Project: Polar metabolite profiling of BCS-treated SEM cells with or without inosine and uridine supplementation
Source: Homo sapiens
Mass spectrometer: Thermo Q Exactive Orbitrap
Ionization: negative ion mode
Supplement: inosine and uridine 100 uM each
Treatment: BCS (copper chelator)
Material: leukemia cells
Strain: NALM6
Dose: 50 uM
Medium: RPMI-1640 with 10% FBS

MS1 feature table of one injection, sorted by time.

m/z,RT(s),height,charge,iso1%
276.025,372,2.3e5,-,-
290.033,372,1.7e5,-,-
146.019,372,1.1e5,-,-
277.045,372,1.1e5,-,-
249.062,373,9.3e5,-,-
207.052,373,8.2e5,-,-
465.070,373,4.0e5,-,-
126.021,373,3.9e5,-,-
202.041,373,1.5e5,-,-
449.075,373,1.4e5,-,-
187.026,374,4.5e5,-,-
333.019,374,2.4e5,-,-
182.996,374,1.8e5,-,-
131.000,374,1.7e5,-,-
502.052,374,1.7e5,-,-
298.003,374,1.6e5,-,-
251.077,374,1.4e5,-,-
433.063,374,1.4e5,-,-
304.048,374,1.3e5,-,-
151.052,374,1.2e5,-,-
184.980,374,1.2e5,-,-
71.014,376,1.1e6,-,-
203.038,376,7.8e5,-,-
345.064,376,3.1e5,-,-
199.026,376,2.4e5,-,-
241.036,376,2.3e5,-,-
319.987,376,1.9e5,-,-
361.058,376,1.9e5,-,-
274.057,376,1.8e5,-,-
818.594,376,1.8e5,-,-
417.048,376,1.8e5,-,-
215.068,376,1.6e5,-,-
140.000,376,1.6e5,-,-
454.092,376,1.5e5,-,-
203.068,376,1.5e5,-,-
178.045,376,1.4e5,-,-
291.974,376,1.4e5,-,-
317.051,376,1.4e5,-,-
102.028,376,1.4e5,-,-
165.068,376,1.2e5,-,-
231.051,377,1.8e6,-,-
265.056,377,1.4e6,1,10
88.004,377,9.6e5,-,-
127.005,377,6.7e5,-,-
293.051,377,6.0e5,-,-
189.041,377,5.7e5,-,-
188.026,377,5.5e5,-,-
319.048,377,5.5e5,-,-
493.064,377,4.8e5,-,-
288.975,377,4.7e5,-,-
406.992,377,4.4e5,-,-
133.016,377,4.3e5,-,-
169.015,377,3.8e5,-,-
233.048,377,3.3e5,-,-
151.027,377,3.2e5,-,-
125.026,377,3.2e5,-,-
149.047,377,3.2e5,-,-
73.029,377,3.1e5,-,-
159.031,377,2.8e5,-,-
230.010,377,2.6e5,-,-
237.062,377,2.4e5,-,-
347.043,377,2.2e5,-,-
367.007,377,2.1e5,-,-
74.025,377,2.0e5,-,-
170.011,377,1.9e5,-,-
101.005,377,1.6e5,-,-
123.903,377,1.6e5,-,-
153.068,377,1.5e5,-,-
86.033,377,1.5e5,-,-
519.966,377,1.5e5,-,-
192.034,377,1.5e5,-,-
165.998,377,1.5e5,-,-
289.029,377,1.4e5,-,-
173.046,377,1.3e5,-,-
651.091,377,1.3e5,-,-
504.051,377,1.1e5,-,-
87.009,378,1.4e6,-,-
305.051,378,8.6e5,-,-
162.042,378,6.3e5,-,-
287.058,378,5.3e5,-,-
531.116,378,4.8e5,-,-
422.062,378,4.4e5,-,-
274.000,378,4.2e5,-,-
322.003,378,3.6e5,-,-
275.997,378,3.4e5,-,-
193.036,378,2.6e5,-,-
129.026,378,2.5e5,-,-
143.036,378,2.1e5,-,-
573.091,378,2.0e5,-,-
273.073,378,1.9e5,-,-
488.097,378,1.8e5,-,-
140.037,378,1.7e5,-,-
276.072,378,1.5e5,-,-
373.077,378,1.4e5,-,-
286.062,378,1.3e5,-,-
393.981,378,1.1e5,-,-
423.058,379,1.5e6,1,16
218.036,379,8.1e5,-,-
247.046,379,4.0e5,-,-
183.031,379,3.3e5,-,-
